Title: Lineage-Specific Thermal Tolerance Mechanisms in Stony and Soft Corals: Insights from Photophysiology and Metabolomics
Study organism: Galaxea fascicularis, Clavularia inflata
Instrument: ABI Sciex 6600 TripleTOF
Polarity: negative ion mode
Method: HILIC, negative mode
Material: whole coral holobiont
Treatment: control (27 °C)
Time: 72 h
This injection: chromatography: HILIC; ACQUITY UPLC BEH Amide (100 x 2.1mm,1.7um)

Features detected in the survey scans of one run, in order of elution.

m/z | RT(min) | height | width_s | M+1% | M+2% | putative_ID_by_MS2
446.117 | 0.56 | 3.3e5 | 3 | 26 | - |
586.211 | 0.56 | 3.3e5 | 2 | - | - |
313.146 | 0.56 | 3.0e5 | 3 | - | - | C16H25O4S-
822.526 | 0.56 | 2.2e5 | 2 | - | - |
170.045 | 0.56 | 2.1e5 | 5 | - | - | C7H8NO4-
744.268 | 0.56 | 1.8e5 | 5 | - | - |
630.237 | 0.56 | 1.6e5 | 3 | - | - |
686.239 | 0.56 | 1.6e5 | 2 | - | - |
249.086 | 0.56 | 1.2e5 | 6 | - | - |
502.148 | 0.56 | 1.2e5 | 3 | - | - |
478.143 | 0.56 | 9.5e4 | 6 | - | - |
560.163 | 0.56 | 7.9e4 | 3 | - | - |
424.133 | 0.56 | 7.6e4 | 6 | - | - |
366.094 | 0.56 | 6.6e4 | 3 | - | - |
250.073 | 0.56 | 5.9e4 | 5 | - | - |
374.133 | 0.56 | 5.9e4 | 6 | - | - |
571.166 | 0.56 | 5.8e4 | 3 | - | - |
588.425 | 0.56 | 5.3e4 | 3 | - | - |
383.108 | 0.56 | 4.7e4 | 3 | - | - |
308.089 | 0.57 | 6.9e6 | 5 | 15 | 3 | C13H14N3O6-
367.113 | 0.57 | 1.1e6 | 5 | 19 | - |
209.056 | 0.57 | 1.1e6 | 5 | 10 | - |
518.143 | 0.57 | 4.1e5 | 3 | - | - |
142.050 | 0.57 | 3.5e5 | 3 | - | - |
222.076 | 0.57 | 3.4e5 | 6 | - | - |
267.097 | 0.57 | 2.4e5 | 4 | - | - |
337.102 | 0.57 | 2.1e5 | 5 | 20 | - |
643.191 | 0.57 | 1.6e5 | 3 | - | - |
196.060 | 0.57 | 1.4e5 | 5 | - | - |
223.072 | 0.57 | 1.2e5 | 6 | - | - |
328.059 | 0.57 | 1.1e5 | 3 | - | - |
769.293 | 0.57 | 8.2e4 | 3 | - | - |
658.467 | 0.57 | 7.9e4 | 5 | - | - |
297.136 | 0.57 | 6.9e4 | 3 | - | - |
702.224 | 0.57 | 6.2e4 | 5 | 49 | - |
630.438 | 0.57 | 6.1e4 | 5 | - | - |
241.046 | 0.57 | 6.1e4 | 3 | - | - |
517.153 | 0.57 | 5.6e4 | 6 | - | - |
641.177 | 0.57 | 5.3e4 | 3 | - | - |
291.061 | 0.57 | 4.8e4 | 3 | - | - |
425.118 | 0.57 | 4.8e4 | 7 | - | - |
180.030 | 0.58 | 1.3e6 | 5 | 10 | - | C8H6NO4-
242.066 | 0.58 | 1.1e6 | 5 | 16 | - | C10H12NO6-
294.072 | 0.58 | 1.1e6 | 4 | - | - |
269.077 | 0.58 | 6.8e5 | 5 | 18 | - |
212.055 | 0.58 | 2.3e5 | 8 | - | - | C9H10NO5-
295.080 | 0.58 | 2.2e5 | 5 | - | - |
278.113 | 0.58 | 2.2e5 | 4 | - | - |
120.008 | 0.58 | 2.1e5 | 4 | - | - |
632.452 | 0.58 | 2.1e5 | 4 | - | - |
390.129 | 0.58 | 2.0e5 | 3 | - | - |
660.482 | 0.58 | 2.0e5 | 3 | 40 | - |
138.055 | 0.58 | 1.9e5 | 4 | - | - |
471.116 | 0.58 | 1.8e5 | 3 | - | - |
124.039 | 0.58 | 1.7e5 | 7 | - | - |
149.035 | 0.58 | 1.4e5 | 3 | - | - |
152.034 | 0.58 | 1.2e5 | 4 | - | - |
150.055 | 0.58 | 1.2e5 | 3 | - | - |
403.159 | 0.58 | 1.1e5 | 4 | - | - |
166.014 | 0.58 | 1.0e5 | 5 | - | - | C7H4NO4-
141.066 | 0.58 | 9.1e4 | 3 | - | - |
577.174 | 0.58 | 8.3e4 | 3 | - | - |
110.975 | 0.58 | 7.7e4 | 3 | - | - |
618.199 | 0.58 | 7.2e4 | 3 | - | - |
698.373 | 0.58 | 6.9e4 | 4 | - | - |
758.238 | 0.58 | 6.5e4 | 3 | - | - |
433.169 | 0.58 | 6.2e4 | 3 | - | - |
406.124 | 0.58 | 5.3e4 | 5 | - | - |
760.261 | 0.58 | 4.9e4 | 5 | - | - |
761.520 | 0.60 | 1.8e6 | 3 | 48 | 24 |
789.551 | 0.60 | 1.4e6 | 3 | 55 | - |
787.534 | 0.60 | 4.5e5 | 3 | 47 | - |
668.365 | 0.60 | 3.2e5 | 3 | - | - |
640.332 | 0.60 | 2.8e5 | 3 | - | - |
530.140 | 0.60 | 2.2e5 | 2 | - | - |
389.134 | 0.60 | 2.1e5 | 3 | - | - |
759.503 | 0.60 | 2.0e5 | 3 | - | - |
174.019 | 0.60 | 1.3e5 | 3 | - | - |
234.123 | 0.60 | 1.2e5 | 4 | - | - |
256.081 | 0.60 | 1.2e5 | 4 | - | - |
506.173 | 0.60 | 1.2e5 | 5 | - | - |
238.071 | 0.60 | 9.2e4 | 5 | - | - | C11H12NO5-
290.136 | 0.60 | 8.8e4 | 3 | - | - |
474.116 | 0.60 | 8.8e4 | 3 | - | - |
228.049 | 0.60 | 8.7e4 | 3 | - | - |
536.184 | 0.60 | 7.3e4 | 3 | - | - |
61.988 | 0.60 | 6.3e4 | 5 | - | - |
343.156 | 0.60 | 5.5e4 | 3 | - | - |
255.061 | 0.60 | 5.3e4 | 3 | - | - |
135.944 | 0.60 | 5.3e4 | 5 | - | - |
207.113 | 0.60 | 4.9e4 | 5 | - | - |
392.143 | 0.61 | 6.4e5 | 3 | - | - |
313.102 | 0.61 | 2.3e5 | 3 | - | - |
239.066 | 0.61 | 1.9e5 | 4 | - | - |
538.199 | 0.61 | 1.2e5 | 2 | - | - |
655.441 | 0.61 | 9.1e4 | 3 | - | - |
296.077 | 0.61 | 8.0e4 | 4 | - | - |
254.065 | 0.61 | 6.9e4 | 3 | - | - |
381.125 | 0.61 | 4.9e4 | 5 | - | - |
225.051 | 0.61 | 4.7e4 | 3 | - | - |
151.998 | 0.61 | 4.7e4 | 11 | - | - |
420.137 | 0.61 | 4.7e4 | 5 | - | - |
765.477 | 0.62 | 1.4e6 | 2 | - | - |
564.326 | 0.62 | 6.3e5 | 2 | - | - |
244.081 | 0.62 | 4.2e5 | 3 | - | - |
519.316 | 0.62 | 3.2e5 | 2 | - | - |
369.127 | 0.62 | 2.8e5 | 2 | - | - |
198.040 | 0.62 | 1.5e5 | 3 | - | - |
877.564 | 0.62 | 1.4e5 | 3 | 57 | - |
385.122 | 0.62 | 1.2e5 | 3 | - | - |
234.076 | 0.62 | 1.2e5 | 3 | - | - |
905.595 | 0.62 | 1.2e5 | 3 | - | - |
339.117 | 0.62 | 9.4e4 | 6 | - | - |
635.214 | 0.62 | 8.1e4 | 6 | - | - |
408.137 | 0.62 | 7.5e4 | 4 | - | - |
648.214 | 0.62 | 6.8e4 | 4 | - | - |
165.066 | 0.62 | 6.8e4 | 4 | - | - |
734.245 | 0.62 | 6.7e4 | 3 | - | - |
637.195 | 0.62 | 6.1e4 | 2 | - | - |
627.408 | 0.62 | 5.9e4 | 3 | - | - |
892.307 | 0.62 | 5.8e4 | 3 | - | - |
778.275 | 0.62 | 5.4e4 | 3 | - | - |
366.193 | 0.62 | 5.2e4 | 3 | - | - |
265.082 | 0.62 | 5.1e4 | 10 | - | - |
219.076 | 0.62 | 4.6e4 | 4 | - | - |
303.232 | 0.63 | 9.9e6 | 3 | - | - | C20H31O2-
331.262 | 0.63 | 4.9e6 | 3 | - | - | C22H35O2-
255.232 | 0.63 | 2.4e6 | 3 | 17 | - |
253.216 | 0.63 | 1.7e6 | 2 | 18 | - |
413.288 | 0.63 | 1.5e6 | 2 | 30 | - |
399.138 | 0.63 | 1.2e6 | 3 | 21 | - |
283.092 | 0.63 | 9.8e5 | 2 | - | - |
281.246 | 0.63 | 9.6e5 | 2 | - | - |
240.086 | 0.63 | 8.6e5 | 2 | 13 | - |
275.200 | 0.63 | 8.0e5 | 2 | 21 | - |
279.231 | 0.63 | 7.4e5 | 2 | - | - |
335.220 | 0.63 | 7.4e5 | 2 | 23 | - |
317.210 | 0.63 | 6.6e5 | 2 | - | - |
365.266 | 0.63 | 6.4e5 | 2 | - | - | C22H37O4-
227.200 | 0.63 | 5.9e5 | 2 | - | - |
283.261 | 0.63 | 5.6e5 | 3 | - | - |
524.184 | 0.63 | 5.4e5 | 3 | 28 | 8 |
277.215 | 0.63 | 5.3e5 | 2 | - | - |
319.225 | 0.63 | 4.4e5 | 2 | - | - |
750.538 | 0.63 | 4.2e5 | 3 | 45 | 23 | C43H77NO7P-
722.508 | 0.63 | 3.8e5 | 4 | 45 | 22 | C41H74NO7P [M-H]-
363.251 | 0.63 | 3.5e5 | 2 | - | - |
345.241 | 0.63 | 3.3e5 | 2 | - | - |
213.075 | 0.63 | 3.3e5 | 3 | - | - |
268.081 | 0.63 | 3.2e5 | 5 | - | - |
224.091 | 0.63 | 3.2e5 | 3 | - | - |
333.204 | 0.63 | 3.0e5 | 2 | - | - |
413.153 | 0.63 | 2.7e5 | 3 | - | - |
347.256 | 0.63 | 2.6e5 | 2 | - | - |
167.034 | 0.63 | 2.2e5 | 3 | - | - |
356.132 | 0.63 | 2.0e5 | 2 | - | - |
370.144 | 0.63 | 1.8e5 | 3 | - | - |
353.097 | 0.63 | 1.7e5 | 6 | - | - |
199.169 | 0.63 | 1.6e5 | 2 | - | - |
251.200 | 0.63 | 1.6e5 | 2 | - | - |
153.030 | 0.63 | 1.5e5 | 3 | - | - |
325.200 | 0.63 | 1.5e5 | 2 | - | - |
194.044 | 0.63 | 1.2e5 | 2 | - | - |
199.060 | 0.63 | 1.2e5 | 2 | - | - |
748.522 | 0.63 | 1.1e5 | 3 | - | - | C43H76NO7P [M-H]-
274.091 | 0.63 | 1.1e5 | 5 | - | - |
510.168 | 0.63 | 1.1e5 | 3 | - | - |
237.050 | 0.63 | 8.5e4 | 2 | - | - |
324.105 | 0.63 | 8.1e4 | 3 | - | - |
411.137 | 0.63 | 7.2e4 | 5 | - | - |
143.034 | 0.63 | 7.0e4 | 13 | - | - |
650.228 | 0.63 | 6.7e4 | 4 | - | - |
222.040 | 0.63 | 5.8e4 | 4 | - | - |
321.105 | 0.64 | 8.9e4 | 5 | - | - |
571.308 | 0.65 | 1.4e5 | 5 | 32 | - |
854.620 | 0.65 | 1.3e5 | 4 | - | - |
569.292 | 0.65 | 9.8e4 | 4 | 26 | - |
826.591 | 0.66 | 4.5e5 | 4 | 52 | 36 | C46H85NO9P-
824.576 | 0.66 | 1.4e5 | 4 | 49 | - |
657.494 | 0.66 | 1.4e5 | 3 | 41 | 11 |
511.287 | 0.66 | 1.2e5 | 5 | 26 | - |
509.272 | 0.66 | 9.7e4 | 5 | 29 | - |
852.604 | 0.66 | 6.8e4 | 4 | 48 | - |
842.586 | 0.66 | 4.6e4 | 4 | 46 | - |
829.578 | 0.68 | 9.1e4 | 5 | 59 | 25 |
858.603 | 0.68 | 8.4e4 | 5 | 54 | 45 |
856.617 | 0.68 | 5.2e4 | 4 | - | - |
957.553 | 0.68 | 4.6e4 | 5 | 54 | - |
294.072 | 0.71 | 5.1e5 | 3 | - | - |
822.526 | 0.72 | 5.0e4 | 3 | - | - |
242.067 | 0.73 | 1.9e6 | 3 | 11 | - |
138.055 | 0.73 | 3.7e5 | 3 | 10 | - |
171.065 | 0.73 | 7.6e4 | 3 | - | - |
431.128 | 0.73 | 6.9e4 | 3 | 22 | 7 |
120.009 | 0.74 | 2.5e5 | 4 | 10 | - |
269.077 | 0.74 | 2.1e5 | 3 | - | - |
166.050 | 0.74 | 2.0e5 | 4 | - | - | C8H8NO3-
149.035 | 0.74 | 1.2e5 | 3 | - | - |
150.055 | 0.74 | 1.1e5 | 3 | - | - | C8H8NO2-
152.034 | 0.74 | 1.1e5 | 4 | - | - |
